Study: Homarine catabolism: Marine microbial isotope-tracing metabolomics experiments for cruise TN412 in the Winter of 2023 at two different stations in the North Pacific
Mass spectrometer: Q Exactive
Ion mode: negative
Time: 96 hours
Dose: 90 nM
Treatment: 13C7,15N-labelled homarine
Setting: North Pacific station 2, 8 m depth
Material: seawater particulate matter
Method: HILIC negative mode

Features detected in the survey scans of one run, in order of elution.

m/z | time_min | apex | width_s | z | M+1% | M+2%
157.051 | 0.08 | 4.8e5 | 5 | - | - | -
88.003 | 0.08 | 4.4e5 | 4 | - | - | -
100.039 | 0.08 | 4.3e5 | 4 | - | - | -
85.999 | 0.08 | 3.5e5 | 7 | - | - | -
112.998 | 0.08 | 1.4e5 | 4 | - | - | -
148.015 | 0.08 | 1.3e5 | 4 | - | - | -
159.834 | 0.09 | 1.3e5 | 4 | - | - | -
666.281 | 0.13 | 4.6e5 | 10 | - | - | -
100.000 | 0.13 | 4.5e5 | 9 | - | - | -
601.805 | 0.13 | 4.2e5 | 10 | - | - | -
696.774 | 0.13 | 4.0e5 | 9 | - | - | -
590.814 | 0.13 | 3.8e5 | 9 | - | - | -
580.312 | 0.13 | 3.7e5 | 9 | - | - | -
633.294 | 0.13 | 3.6e5 | 9 | - | - | -
719.263 | 0.13 | 3.5e5 | 9 | 2 | 86 | -
118.941 | 0.13 | 3.3e5 | 6 | - | - | -
418.852 | 0.13 | 2.7e5 | 5 | - | - | -
739.261 | 0.13 | 2.3e5 | 9 | - | - | -
826.731 | 0.13 | 1.4e5 | 11 | - | - | -
115.003 | 0.13 | 1.0e5 | 15 | - | - | -
683.440 | 0.14 | 4.6e5 | 10 | - | - | -
754.083 | 0.14 | 3.7e5 | 9 | - | - | -
378.886 | 0.14 | 2.4e5 | 15 | - | - | -
356.904 | 0.14 | 2.1e5 | 14 | - | - | -
760.752 | 0.14 | 2.1e5 | 11 | - | - | -
707.769 | 0.16 | 2.4e5 | 9 | - | - | -
825.227 | 0.16 | 1.8e5 | 6 | - | - | -
508.837 | 0.16 | 1.5e5 | 18 | - | - | -
537.832 | 0.16 | 1.5e5 | 18 | - | - | -
61.998 | 0.16 | 1.4e5 | 6 | - | - | -
495.842 | 0.16 | 1.2e5 | 10 | - | - | -
548.828 | 0.16 | 1.2e5 | 8 | - | - | -
866.716 | 0.16 | 9.2e4 | 5 | - | - | -
246.943 | 0.16 | 8.9e4 | 8 | - | - | -
454.853 | 0.16 | 8.1e4 | 12 | - | - | -
123.955 | 0.16 | 4.7e4 | 8 | - | - | -
802.740 | 0.17 | 3.4e5 | 9 | - | - | -
789.404 | 0.17 | 2.2e5 | 7 | - | - | -
739.760 | 0.17 | 1.8e5 | 7 | - | - | -
661.451 | 0.17 | 1.4e5 | 8 | - | - | -
769.770 | 0.17 | 8.8e4 | 8 | - | - | -
613.298 | 0.19 | 4.9e5 | 9 | - | - | -
61.001 | 0.19 | 4.5e5 | 6 | - | - | -
365.869 | 0.19 | 9.8e4 | 15 | - | - | -
336.328 | 0.19 | 9.8e4 | 33 | - | - | -
873.377 | 0.19 | 7.0e4 | 7 | - | - | -
165.077 | 0.19 | 5.9e4 | 4 | - | - | -
897.704 | 0.21 | 1.3e5 | 10 | - | - | -
164.082 | 0.22 | 8.6e4 | 6 | - | - | -
283.264 | 0.24 | 4.5e5 | 134 | - | - | -
124.000 | 0.24 | 1.7e5 | 9 | - | - | -
94.029 | 0.24 | 9.3e4 | 11 | - | - | -
227.067 | 0.24 | 6.2e4 | 5 | - | - | -
838.056 | 0.30 | 1.7e5 | 16 | - | - | -
124.000 | 0.30 | 1.3e5 | 4 | - | - | -
89.023 | 0.30 | 8.3e4 | 9 | - | - | -
111.055 | 0.31 | 2.9e5 | 14 | - | - | -
225.089 | 0.31 | 9.0e4 | 12 | - | - | -
173.046 | 0.31 | 8.5e4 | 7 | - | - | -
156.056 | 0.31 | 6.8e4 | 8 | - | - | -
210.078 | 0.31 | 6.2e4 | 12 | - | - | -
148.062 | 0.31 | 5.7e4 | 17 | - | - | -
352.862 | 0.33 | 5.9e4 | 10 | - | - | -
84.027 | 0.34 | 9.2e4 | 8 | - | - | -
127.050 | 0.34 | 7.6e4 | 11 | - | - | -
84.019 | 0.34 | 7.5e4 | 8 | - | - | -
167.057 | 0.34 | 6.9e4 | 13 | - | - | -
124.000 | 0.36 | 1.5e5 | 11 | - | - | -
185.976 | 0.38 | 1.6e5 | 10 | - | - | -
174.078 | 0.38 | 8.6e4 | 12 | - | - | -
63.999 | 0.41 | 9.2e4 | 10 | - | - | -
758.753 | 0.41 | 7.6e4 | 15 | - | - | -
227.057 | 0.41 | 6.1e4 | 9 | - | - | -
315.401 | 0.41 | 5.6e4 | 14 | - | - | -
61.001 | 0.42 | 4.2e5 | 7 | - | - | -
61.027 | 0.42 | 9.0e4 | 59 | - | - | -
120.019 | 0.42 | 7.6e4 | 18 | - | - | -
264.899 | 0.42 | 7.5e4 | 11 | - | - | -
142.040 | 0.42 | 6.9e4 | 8 | - | - | -
123.954 | 0.42 | 6.0e4 | 12 | - | - | -
212.132 | 0.42 | 5.4e4 | 36 | - | - | -
719.263 | 0.44 | 1.8e5 | 4 | - | - | -
167.960 | 0.44 | 9.4e4 | 14 | - | - | -
643.797 | 0.44 | 9.2e4 | 9 | - | - | -
183.067 | 0.44 | 7.9e4 | 11 | - | - | -
115.039 | 0.44 | 6.5e4 | 5 | - | - | -
666.781 | 0.45 | 6.4e4 | 21 | - | - | -
269.928 | 0.45 | 5.6e4 | 10 | - | - | -
185.083 | 0.47 | 6.9e4 | 18 | - | - | -
224.906 | 0.47 | 5.7e4 | 16 | - | - | -
78.918 | 0.47 | 5.4e4 | 25 | - | - | -
214.080 | 0.50 | 1.6e5 | 31 | - | - | -
674.798 | 0.50 | 6.2e4 | 17 | - | - | -
138.019 | 0.50 | 6.1e4 | 15 | - | - | -
239.105 | 0.50 | 5.2e4 | 7 | - | - | -
114.934 | 0.50 | 5.1e4 | 19 | - | - | -
135.944 | 0.52 | 1.5e5 | 14 | - | - | -
312.011 | 0.52 | 1.0e5 | 39 | - | - | -
686.779 | 0.52 | 6.9e4 | 15 | - | - | -
61.004 | 0.53 | 7.0e4 | 18 | - | - | -
